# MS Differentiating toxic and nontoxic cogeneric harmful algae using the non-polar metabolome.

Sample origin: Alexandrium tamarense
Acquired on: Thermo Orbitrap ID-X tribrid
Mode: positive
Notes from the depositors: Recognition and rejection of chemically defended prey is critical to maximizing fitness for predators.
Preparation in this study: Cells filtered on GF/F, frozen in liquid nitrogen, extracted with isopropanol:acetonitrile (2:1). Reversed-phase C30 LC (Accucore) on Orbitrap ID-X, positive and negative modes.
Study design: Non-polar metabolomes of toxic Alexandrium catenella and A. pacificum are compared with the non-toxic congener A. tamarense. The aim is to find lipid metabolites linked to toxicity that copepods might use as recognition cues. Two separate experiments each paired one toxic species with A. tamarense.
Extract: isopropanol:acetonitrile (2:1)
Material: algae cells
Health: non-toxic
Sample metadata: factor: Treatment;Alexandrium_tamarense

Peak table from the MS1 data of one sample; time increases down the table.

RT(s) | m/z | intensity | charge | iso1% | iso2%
136 | 770.542 | 6.3e5 | 1 | 62 | -
136 | 641.144 | 5.7e5 | 1 | 51 | 57
136 | 906.571 | 5.1e5 | 1 | 62 | -
136 | 691.467 | 4.7e5 | 2 | 83 | -
136 | 582.207 | 4.1e5 | - | - | -
136 | 765.457 | 4.0e5 | 1 | 51 | -
136 | 612.468 | 3.4e5 | - | - | -
136 | 719.212 | 3.4e5 | - | - | -
136 | 377.326 | 2.3e6 | 1 | 22 | -
136 | 848.631 | 1.5e6 | 1 | 41 | -
136 | 399.308 | 1.1e6 | 1 | 19 | -
136 | 676.500 | 1.1e6 | 1 | 41 | -
136 | 422.384 | 1.0e6 | - | - | -
136 | 421.352 | 5.5e5 | - | - | -
136 | 723.542 | 4.0e5 | 2 | 93 | -
136 | 932.573 | 3.7e5 | - | - | -
136 | 570.379 | 3.4e5 | - | - | -
136 | 572.888 | 3.2e5 | 2 | 56 | -
137 | 804.605 | 2.0e6 | 1 | 44 | 7
137 | 647.441 | 7.1e5 | 2 | 64 | -
137 | 786.552 | 6.6e5 | 1 | 63 | -
137 | 636.447 | 6.2e5 | 1 | 51 | -
137 | 669.454 | 5.6e5 | - | - | -
137 | 848.588 | 4.2e5 | - | - | -
137 | 832.536 | 4.0e5 | 1 | 41 | -
137 | 464.431 | 3.7e5 | - | - | -
137 | 568.442 | 3.5e5 | - | - | -
138 | 760.578 | 2.6e6 | 1 | 49 | -
138 | 532.421 | 2.5e6 | 1 | 30 | -
138 | 786.536 | 1.1e6 | 1 | 52 | -
138 | 488.794 | 9.9e5 | 2 | 71 | -
138 | 378.358 | 7.3e5 | - | - | -
138 | 625.428 | 4.3e5 | 2 | 108 | -
138 | 808.519 | 4.1e5 | - | - | -
138 | 333.300 | 2.0e6 | 1 | 20 | -
138 | 350.326 | 1.6e6 | 1 | 21 | -
138 | 783.552 | 1.3e6 | 1 | 63 | 22
138 | 487.795 | 1.0e6 | 2 | 54 | -
138 | 603.415 | 7.4e5 | 2 | 68 | -
138 | 990.579 | 5.2e5 | 1 | 46 | -
138 | 682.489 | 4.7e5 | 1 | 53 | -
138 | 685.500 | 4.4e5 | - | - | -
139 | 501.811 | 2.7e6 | 2 | 76 | -
139 | 882.524 | 2.5e6 | 1 | 52 | -
139 | 800.495 | 2.5e6 | 1 | 45 | -
139 | 494.803 | 2.3e6 | 2 | 65 | -
139 | 495.802 | 2.2e6 | 2 | 65 | -
139 | 784.468 | 8.1e5 | 1 | 52 | -
139 | 355.282 | 8.0e5 | - | - | -
139 | 767.473 | 5.0e5 | 1 | 61 | -
139 | 586.384 | 4.7e5 | - | - | -
139 | 581.903 | 4.6e5 | - | - | -
139 | 289.274 | 3.8e5 | - | - | -
139 | 407.436 | 3.7e5 | - | - | -
139 | 524.416 | 3.5e5 | - | - | -
139 | 852.562 | 3.5e5 | 1 | 56 | -
139 | 531.274 | 3.4e5 | - | - | -
139 | 826.513 | 3.4e5 | 1 | 68 | -
139 | 742.421 | 3.2e5 | - | - | -
139 | 540.387 | 3.0e6 | 1 | 31 | -
139 | 502.810 | 3.0e6 | 2 | 71 | -
139 | 807.466 | 2.8e6 | 1 | 54 | 18
139 | 823.461 | 2.4e6 | 1 | 40 | 11
139 | 1008.589 | 1.2e6 | 1 | 54 | 18
139 | 794.518 | 7.8e5 | 1 | 45 | -
139 | 559.388 | 6.9e5 | 2 | 56 | -
139 | 599.410 | 6.6e5 | - | - | -
139 | 992.594 | 6.4e5 | 1 | 73 | -
139 | 602.427 | 4.9e5 | 1 | 59 | -
139 | 677.481 | 4.5e5 | - | - | -
139 | 862.568 | 4.5e5 | - | - | -
139 | 928.614 | 4.4e5 | 1 | 56 | -
139 | 912.583 | 3.6e5 | - | - | -
139 | 732.505 | 3.5e5 | 1 | 56 | -
139 | 997.549 | 3.4e5 | 1 | 54 | -
139 | 940.569 | 3.3e5 | - | - | -
139 | 941.573 | 3.3e5 | - | - | -
139 | 506.849 | 3.3e5 | - | - | -
139 | 587.383 | 3.2e5 | 2 | 105 | -
140 | 802.510 | 1.6e6 | 1 | 52 | 13
140 | 908.625 | 1.2e6 | 1 | 63 | -
140 | 872.588 | 8.8e5 | 1 | 55 | 19
140 | 537.375 | 7.0e5 | 2 | 33 | -
140 | 633.455 | 6.0e5 | 1 | 34 | -
140 | 422.348 | 5.8e5 | - | - | -
140 | 387.311 | 5.2e5 | - | - | -
140 | 790.547 | 4.8e5 | 1 | 46 | -
140 | 620.392 | 4.6e5 | - | - | -
140 | 936.583 | 4.2e5 | 1 | 54 | -
140 | 860.529 | 3.8e5 | - | - | -
140 | 890.599 | 3.6e5 | 1 | 59 | -
140 | 674.484 | 3.5e5 | - | - | -
140 | 782.542 | 3.3e5 | - | - | -
140 | 629.347 | 2.6e6 | 1 | 53 | -
140 | 776.510 | 1.1e6 | 1 | 55 | -
140 | 734.463 | 8.6e5 | 1 | 50 | -
140 | 790.526 | 6.9e5 | 1 | 48 | -
140 | 942.630 | 6.8e5 | 1 | 55 | -
140 | 922.604 | 4.6e5 | 1 | 59 | -
140 | 862.604 | 3.8e5 | - | - | -
140 | 1056.717 | 3.6e5 | - | - | -
140 | 878.599 | 3.5e5 | - | - | -
140 | 884.531 | 3.4e5 | - | - | -
141 | 624.447 | 2.5e6 | 1 | 27 | -
141 | 354.337 | 1.4e6 | 1 | 19 | -
141 | 848.588 | 1.2e6 | - | - | -
141 | 728.510 | 1.0e6 | 1 | 46 | -
141 | 376.319 | 1.0e6 | - | - | -
141 | 706.489 | 7.5e5 | 1 | 34 | -
141 | 910.604 | 6.8e5 | 1 | 64 | -
141 | 968.665 | 5.7e5 | 1 | 39 | -
141 | 589.429 | 5.5e5 | 1 | 47 | -
141 | 938.635 | 5.4e5 | 1 | 52 | -
141 | 776.531 | 5.2e5 | 1 | 38 | -
141 | 515.362 | 4.0e5 | - | - | -
141 | 954.630 | 3.6e5 | 1 | 50 | -
141 | 994.725 | 3.5e5 | 1 | 32 | -
141 | 335.303 | 3.5e5 | - | - | -
141 | 711.387 | 3.4e5 | - | - | -
141 | 734.521 | 3.3e5 | - | - | -
141 | 400.426 | 9.0e5 | 1 | 26 | -
141 | 399.395 | 6.0e5 | - | - | -
141 | 950.699 | 5.2e5 | 1 | 41 | -
141 | 414.442 | 4.4e5 | - | - | -
141 | 849.476 | 3.2e5 | - | - | -
142 | 906.672 | 7.4e5 | 1 | 55 | -
142 | 836.586 | 5.8e5 | 1 | 34 | -
142 | 880.612 | 5.8e5 | 1 | 51 | -
142 | 880.578 | 4.1e5 | - | - | -
143 | 966.703 | 1.5e6 | 1 | 66 | -
143 | 431.384 | 1.4e6 | - | - | -
143 | 980.719 | 6.2e5 | - | - | -
143 | 524.452 | 4.5e5 | - | - | -
143 | 429.405 | 3.7e5 | - | - | -
143 | 861.590 | 3.4e5 | - | - | -
143 | 860.588 | 3.2e5 | - | - | -
143 | 748.407 | 2.6e6 | 1 | 42 | 32
143 | 720.505 | 1.4e6 | 1 | 50 | -
143 | 714.605 | 1.0e6 | - | - | -
143 | 545.402 | 9.2e5 | 1 | 30 | -
143 | 862.646 | 8.9e5 | 1 | 56 | -
143 | 844.521 | 6.2e5 | 1 | 56 | -
143 | 668.473 | 5.3e5 | 1 | 50 | -
143 | 850.604 | 5.2e5 | 1 | 70 | -
143 | 435.368 | 4.1e5 | - | - | -
143 | 480.426 | 3.6e5 | - | - | -
143 | 807.556 | 3.3e5 | 1 | 67 | -
144 | 924.620 | 3.1e6 | 1 | 51 | 18
144 | 501.376 | 2.5e6 | 1 | 43 | -
144 | 846.573 | 2.0e6 | 1 | 45 | 10
144 | 818.620 | 1.0e6 | - | - | -
144 | 800.516 | 6.5e5 | 1 | 41 | -
144 | 792.561 | 6.4e5 | - | - | -
144 | 748.535 | 3.8e5 | - | - | -
144 | 906.609 | 3.5e5 | - | - | -
144 | 848.588 | 1.4e6 | 1 | 48 | 19
144 | 1360.070 | 7.6e5 | 1 | 85 | -
144 | 340.394 | 7.3e5 | - | - | -
144 | 820.482 | 7.2e5 | 1 | 41 | -
144 | 563.265 | 6.9e5 | 1 | 47 | -
144 | 173.448 | 6.1e5 | - | - | -
144 | 722.520 | 4.9e5 | 1 | 50 | -
144 | 823.576 | 4.5e5 | - | - | -
144 | 1382.052 | 4.0e5 | 1 | 71 | -
144 | 798.500 | 3.8e5 | - | - | -
144 | 725.514 | 3.5e5 | - | - | -
144 | 841.542 | 3.5e5 | - | - | -
144 | 651.535 | 3.5e5 | - | - | -
145 | 685.578 | 2.8e6 | - | - | -
145 | 703.588 | 2.6e6 | - | - | -
145 | 896.556 | 2.2e6 | 1 | 61 | -
145 | 374.307 | 1.9e6 | - | - | -
145 | 331.284 | 1.9e6 | 1 | 24 | -
145 | 712.430 | 1.9e6 | 1 | 39 | -
145 | 427.195 | 1.8e6 | 1 | 33 | -
145 | 406.329 | 1.8e6 | 1 | 23 | -
145 | 313.274 | 1.5e6 | 1 | 24 | -
145 | 679.418 | 1.3e6 | 1 | 46 | -
145 | 829.477 | 1.1e6 | 1 | 48 | -
145 | 864.583 | 1.0e6 | 1 | 52 | -
145 | 683.544 | 1.0e6 | 1 | 42 | -
145 | 846.536 | 7.9e5 | 1 | 75 | -
145 | 348.311 | 7.6e5 | - | - | -
145 | 798.536 | 7.5e5 | 1 | 67 | -
145 | 779.549 | 6.4e5 | - | - | -
145 | 707.503 | 5.6e5 | 1 | 61 | -
145 | 854.577 | 4.8e5 | 1 | 53 | -
145 | 974.656 | 4.6e5 | 1 | 89 | -
145 | 379.263 | 4.5e5 | - | - | -
145 | 373.311 | 3.9e5 | - | - | -
145 | 670.309 | 3.8e5 | - | - | -
145 | 437.193 | 3.7e5 | - | - | -
145 | 862.584 | 3.5e5 | 1 | 51 | -
145 | 724.500 | 3.3e5 | - | - | -
145 | 1022.656 | 3.1e5 | - | - | -
145 | 712.515 | 1.6e6 | - | - | -
145 | 391.342 | 1.5e6 | 1 | 34 | -
145 | 674.463 | 1.3e6 | 1 | 47 | 17
145 | 774.594 | 1.1e6 | 1 | 58 | -
145 | 735.523 | 9.6e5 | - | - | -
